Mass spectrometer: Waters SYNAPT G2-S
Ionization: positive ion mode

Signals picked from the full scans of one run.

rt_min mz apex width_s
12.13 611.350 3.0e2 3
12.13 351.100 4.6e2 2
12.13 383.279 3.6e2 9
12.13 927.722 3.4e2 3
12.13 425.367 3.1e2 4
12.13 437.316 3.0e2 5
12.13 1007.366 2.6e2 3
12.13 629.558 2.6e2 2
12.14 136.063 2.7e2 3
12.14 187.126 2.4e2 3
12.15 655.565 5.0e2 8
12.15 540.445 2.9e2 3
12.15 290.088 2.7e2 11
12.15 532.382 2.6e2 1
12.15 163.076 5.1e2 8
12.15 580.540 5.0e2 5
12.15 487.235 4.5e2 1
12.15 151.095 3.2e2 3
12.15 925.702 3.0e2 1
12.15 401.262 2.9e2 5
12.15 457.299 3.7e2 4
12.15 887.559 3.4e2 1
12.15 364.314 3.3e2 2
12.15 372.346 3.1e2 2
12.15 1057.367 3.0e2 5
12.15 584.474 2.6e2 11
12.16 267.268 2.5e2 1
12.16 319.284 2.5e2 1
12.16 495.388 2.4e2 1
12.16 631.565 5.1e2 3
12.16 595.317 3.5e2 2
12.16 451.366 3.2e2 1
12.16 354.285 3.1e2 9
12.16 771.610 2.7e2 2
12.16 183.193 2.5e2 4
12.16 400.341 2.4e2 2
12.16 930.739 2.3e2 1
12.16 457.311 4.5e2 4
12.16 631.623 3.9e2 3
12.16 381.252 3.8e2 2
12.16 383.324 2.4e2 3
12.17 561.400 3.0e2 2
12.17 663.337 2.9e2 3
12.17 937.571 2.8e2 2
12.17 790.548 2.6e2 3
12.17 604.610 5.2e2 2
12.17 301.288 4.6e2 5
12.17 305.305 3.5e2 5
12.17 887.572 3.1e2 2
12.17 444.335 2.6e2 3
12.17 98.985 2.4e2 3
12.18 1006.351 5.1e2 9
12.18 281.248 3.8e2 5
12.18 929.729 3.3e2 2
12.18 487.234 4.5e2 3
12.18 980.593 4.2e2 3
12.18 595.322 4.1e2 3
12.18 1020.355 3.8e2 4
12.18 425.322 3.7e2 3
12.18 268.263 3.0e2 2
12.18 151.040 2.7e2 4
12.18 731.440 2.7e2 3
12.18 496.421 2.5e2 7
12.18 430.322 3.5e2 4
12.18 187.145 3.4e2 5
12.18 205.088 2.8e2 2
12.18 459.182 2.7e2 3
12.18 452.397 2.7e2 6
12.18 447.355 2.7e2 4
12.18 371.327 2.5e2 5
12.18 437.310 2.4e2 2
12.19 605.608 3.8e2 7
12.19 350.256 3.6e2 3
12.19 551.293 2.5e2 3
12.19 1021.367 2.9e2 6
12.19 532.259 2.8e2 2
12.19 194.118 2.5e2 5
12.20 296.293 3.2e2 2
12.20 790.548 5.5e2 2
12.20 360.363 2.7e2 4
12.20 666.639 2.3e2 2
12.21 887.563 3.5e2 4
12.21 345.248 3.3e2 5
12.21 540.449 2.9e2 11
12.21 1078.349 2.4e2 7
12.21 797.629 2.4e2 1
12.21 383.328 4.0e2 2
12.21 517.368 3.6e2 2
12.21 619.316 3.3e2 5
12.21 354.283 3.1e2 1
12.21 925.699 3.1e2 2
12.21 445.293 2.7e2 4
12.21 632.563 2.6e2 2
12.21 731.933 2.5e2 2
12.21 361.240 2.5e2 1
12.21 561.398 2.4e2 2
12.21 605.602 4.2e2 2
12.21 285.334 4.1e2 2
12.21 640.626 3.6e2 4
12.21 805.490 3.3e2 3
12.21 469.393 3.2e2 3
12.22 413.289 5.4e2 5
12.22 887.547 2.9e2 1
12.22 417.337 4.8e2 5
12.22 343.297 4.1e2 3
12.22 327.235 3.0e2 3
12.22 239.149 2.9e2 3
12.23 453.283 5.6e2 4
12.23 611.356 4.4e2 3
12.23 523.304 3.7e2 3
12.23 954.720 2.9e2 3
12.23 452.394 2.3e2 2
12.23 769.127 2.3e2 2
12.23 230.090 2.3e2 2
12.23 623.295 4.8e2 2
12.23 453.287 4.4e2 1
12.23 767.659 4.2e2 7
12.23 377.326 3.2e2 4
12.23 475.297 2.4e2 3
12.24 437.314 3.5e2 4
12.24 397.310 3.4e2 2
12.24 399.328 3.4e2 5
12.24 354.286 3.0e2 10
12.24 848.528 4.1e2 2
12.24 350.258 3.6e2 1
12.24 912.733 2.9e2 3
12.24 430.325 2.9e2 1
12.24 927.695 2.7e2 4
12.24 527.387 2.4e2 6
12.24 631.567 4.8e2 6
12.24 768.127 4.4e2 2
12.24 929.743 2.9e2 1
12.24 285.241 2.4e2 8
12.25 333.335 5.4e2 6
12.25 575.275 3.0e2 2
12.25 657.579 2.8e2 5
12.25 661.516 2.5e2 2
12.25 451.363 5.4e2 5
12.25 591.258 3.4e2 8
12.25 623.302 3.3e2 1
12.25 372.345 3.2e2 2
12.25 195.122 2.9e2 4
12.25 408.338 2.9e2 3
12.25 887.584 2.6e2 2
12.26 630.623 5.1e2 3
12.26 937.578 5.1e2 5
12.26 385.067 3.3e2 8
12.26 495.389 2.5e2 7
12.26 469.393 3.2e2 2
12.26 360.361 2.6e2 6
12.26 805.495 3.9e2 11
12.26 351.101 3.6e2 4
12.26 457.327 3.4e2 7
12.26 576.289 3.2e2 5
12.26 183.195 3.1e2 3
12.27 283.264 5.1e2 6
12.27 730.938 4.1e2 8
12.27 519.198 4.0e2 2
12.27 385.295 3.1e2 2
12.27 635.283 2.9e2 4
12.27 391.343 2.7e2 8
12.27 953.734 2.5e2 6
12.27 551.504 2.5e2 3
12.27 503.683 3.7e2 2
12.27 513.420 3.6e2 9
12.27 583.326 3.6e2 3
12.27 372.349 3.0e2 8
12.27 508.004 2.3e2 5
12.28 296.296 4.8e2 10
12.28 928.730 2.9e2 4
12.28 930.735 2.5e2 4
12.28 379.303 2.4e2 4
12.28 205.087 2.3e2 2
12.28 469.392 3.8e2 4
12.29 301.286 4.9e2 7
12.29 517.376 4.1e2 1
12.29 526.314 3.0e2 11
12.29 399.359 3.4e2 8
12.29 771.611 3.0e2 5
12.29 731.434 2.9e2 6
12.30 366.140 4.3e2 6
12.30 363.309 3.7e2 7
12.30 187.145 3.0e2 4
12.30 631.557 2.9e2 3
12.30 804.494 4.7e2 5
12.30 427.306 4.4e2 4
12.30 611.351 3.3e2 6
12.34 849.524 4.8e2 6
12.34 688.520 3.7e2 4
12.34 578.525 3.4e2 5
12.34 656.570 3.2e2 5
12.34 518.691 3.2e2 4
12.34 467.373 2.8e2 6
12.34 531.259 2.8e2 4
12.34 473.397 3.0e2 1
12.34 812.542 3.1e2 3
12.34 371.328 3.1e2 2
12.34 503.681 2.6e2 3
12.34 151.098 2.5e2 5
12.34 926.695 2.3e2 5
12.35 421.338 4.8e2 6
12.35 1132.788 4.7e2 1
12.35 366.283 2.5e2 2
12.35 805.486 2.5e2 4
12.35 954.723 3.2e2 6
12.35 936.579 2.7e2 3
12.35 384.337 2.3e2 2
12.35 603.533 4.4e2 5
12.35 517.370 3.3e2 4
12.35 575.499 2.7e2 3
12.35 444.331 2.6e2 3
12.36 619.315 5.1e2 4
12.36 600.474 4.4e2 2
12.36 285.336 3.4e2 2
12.36 341.093 3.3e2 2
12.36 151.040 3.1e2 3
12.36 230.090 2.6e2 3
12.36 313.275 2.6e2 5
12.36 279.232 4.3e2 9
12.36 422.345 3.6e2 2
12.36 702.501 3.3e2 4
12.37 655.567 5.5e2 7
12.37 632.567 4.1e2 3
12.37 929.708 4.0e2 7
12.37 888.567 3.2e2 11
12.37 204.088 3.0e2 2
12.37 379.306 2.9e2 3
12.37 761.465 2.7e2 6
12.37 955.718 2.6e2 4
12.37 774.595 2.4e2 5
12.37 658.469 4.1e2 2
12.37 791.555 3.9e2 8
12.37 644.495 3.6e2 6
12.37 350.254 3.5e2 10
12.37 425.320 2.4e2 2
12.38 887.559 5.4e2 2
12.38 656.572 4.0e2 7
12.38 413.286 3.8e2 2
12.38 790.545 3.2e2 1
12.38 941.699 3.0e2 3
12.38 577.305 2.3e2 7
12.38 301.141 5.5e2 2
12.38 641.629 2.3e2 3
12.38 621.322 3.9e2 3
12.39 255.234 2.8e2 3
12.39 913.736 2.7e2 2
12.39 615.501 2.6e2 2
12.39 163.040 2.6e2 3
12.39 366.141 2.4e2 4
12.39 840.579 2.4e2 3
12.39 629.545 4.2e2 6
12.39 407.339 2.7e2 7
12.39 468.383 4.2e2 2
12.39 441.296 2.6e2 1
12.39 793.677 2.6e2 1
12.40 383.334 4.6e2 4
12.40 768.127 3.7e2 8
12.40 1006.351 3.4e2 12
12.40 557.445 3.4e2 2
12.40 688.519 3.2e2 2
12.40 827.629 3.1e2 1
12.40 360.364 3.0e2 3
12.40 241.235 2.5e2 4
12.40 325.215 4.2e2 3
12.40 258.282 3.8e2 2
12.40 925.700 3.1e2 4
12.40 910.720 2.4e2 7
12.40 951.717 2.4e2 3
12.40 527.432 2.3e2 2
12.41 400.258 5.5e2 2
12.41 577.515 4.8e2 4
12.41 336.131 4.3e2 3
12.41 351.100 2.9e2 2
12.42 627.540 3.2e2 1
12.42 614.445 2.6e2 5
12.42 124.088 4.5e2 3
12.42 556.448 4.4e2 2
12.42 943.702 2.9e2 3
12.42 783.576 2.8e2 2
12.42 192.161 2.5e2 2
12.42 336.127 5.5e2 2
12.42 1131.787 5.0e2 7
12.42 630.555 3.1e2 4
12.42 329.318 3.0e2 2
12.42 666.638 2.6e2 7
12.42 955.745 2.4e2 3
12.42 768.117 2.4e2 3
12.42 467.367 2.3e2 2
12.43 622.336 2.9e2 4
12.43 493.387 2.7e2 5
12.43 133.087 2.5e2 1
12.43 384.568 4.5e2 1
12.43 603.538 4.1e2 5
12.43 583.323 3.9e2 3
12.43 730.928 3.5e2 3
12.43 930.747 3.2e2 3
12.43 941.705 2.3e2 3
12.44 911.730 5.0e2 1
12.44 354.285 2.6e2 15
12.44 888.569 3.1e2 1
12.44 488.358 3.1e2 6
12.44 575.509 3.1e2 4
12.44 570.419 2.9e2 10
12.44 969.736 2.7e2 2
12.45 381.252 4.4e2 3
12.45 365.134 2.8e2 2
12.45 400.379 2.6e2 2
12.45 1036.391 2.5e2 8
12.45 325.210 2.4e2 2
12.45 526.433 4.4e2 3
12.45 325.273 2.9e2 5
12.45 604.539 2.8e2 4
12.46 790.550 4.5e2 2
12.46 421.344 3.0e2 3
12.46 139.123 2.3e2 13
12.46 655.559 4.3e2 3
12.46 885.716 3.0e2 8
12.47 614.485 3.8e2 6
12.47 955.731 3.7e2 5
12.47 350.251 3.5e2 3
12.47 927.696 3.3e2 2
12.47 329.316 3.2e2 1
12.47 655.574 3.4e2 3
12.47 787.604 3.3e2 1
12.47 360.364 2.5e2 5
12.47 584.472 2.3e2 3
12.48 194.117 3.0e2 2
12.48 393.305 4.1e2 3
12.48 640.624 3.5e2 7
12.48 443.337 3.0e2 5
12.48 518.692 2.7e2 3
12.49 791.560 5.4e2 7
12.49 887.557 4.6e2 3
12.49 663.461 2.5e2 2
12.49 336.128 4.3e2 4
12.49 954.717 4.2e2 3
12.49 766.525 4.3e2 4
12.49 854.581 4.1e2 7
12.49 453.282 3.5e2 5
12.49 187.148 2.7e2 3
12.49 627.534 2.5e2 5
12.49 121.029 2.4e2 8
12.50 790.573 4.9e2 3
12.50 468.389 4.0e2 3
12.50 722.509 3.4e2 4
12.50 570.457 3.4e2 14
12.50 630.550 3.1e2 3
12.50 723.512 2.6e2 2
12.50 925.686 2.3e2 4
12.51 427.311 4.7e2 2
12.51 930.733 4.9e2 3
12.51 578.523 2.8e2 5
12.51 335.279 2.5e2 4
12.51 923.690 2.3e2 2
12.51 421.231 5.0e2 2
12.51 810.559 4.8e2 9
12.51 600.468 3.9e2 4
12.51 925.714 2.6e2 9
12.52 384.566 5.5e2 2
12.52 171.150 3.1e2 5
12.52 482.406 3.0e2 4
12.52 282.280 2.5e2 4
12.52 722.503 5.3e2 9
12.52 621.328 4.5e2 2
12.52 629.560 3.4e2 2
12.52 227.200 3.1e2 11
12.52 959.729 2.8e2 2
12.52 503.682 2.5e2 2
12.53 787.581 4.1e2 2
12.53 632.569 3.5e2 6
12.53 617.516 2.8e2 6
12.53 336.128 4.5e2 2
12.53 621.335 4.3e2 6
12.53 929.705 4.2e2 6
12.53 1157.802 3.6e2 4
12.53 228.233 3.3e2 6
12.53 937.737 3.1e2 2
12.53 941.691 2.8e2 4
12.53 140.002 2.7e2 4
12.53 1035.395 2.7e2 4
12.53 883.708 2.4e2 5
12.53 415.322 2.4e2 3
12.53 451.361 2.3e2 1
12.53 630.625 5.4e2 1
12.53 393.310 5.2e2 2
12.53 341.094 3.7e2 9
12.53 385.180 3.6e2 4
12.53 730.932 2.8e2 5
12.54 766.532 5.0e2 8
12.54 409.283 3.9e2 1
12.54 329.314 3.8e2 3
12.54 187.145 3.2e2 3
12.54 361.236 2.9e2 4
12.54 623.296 3.9e2 4
12.54 603.325 3.3e2 6
12.54 843.596 2.8e2 3
12.54 365.135 2.6e2 5
12.54 499.357 5.2e2 6
12.54 911.739 4.5e2 3
12.54 467.299 4.4e2 9
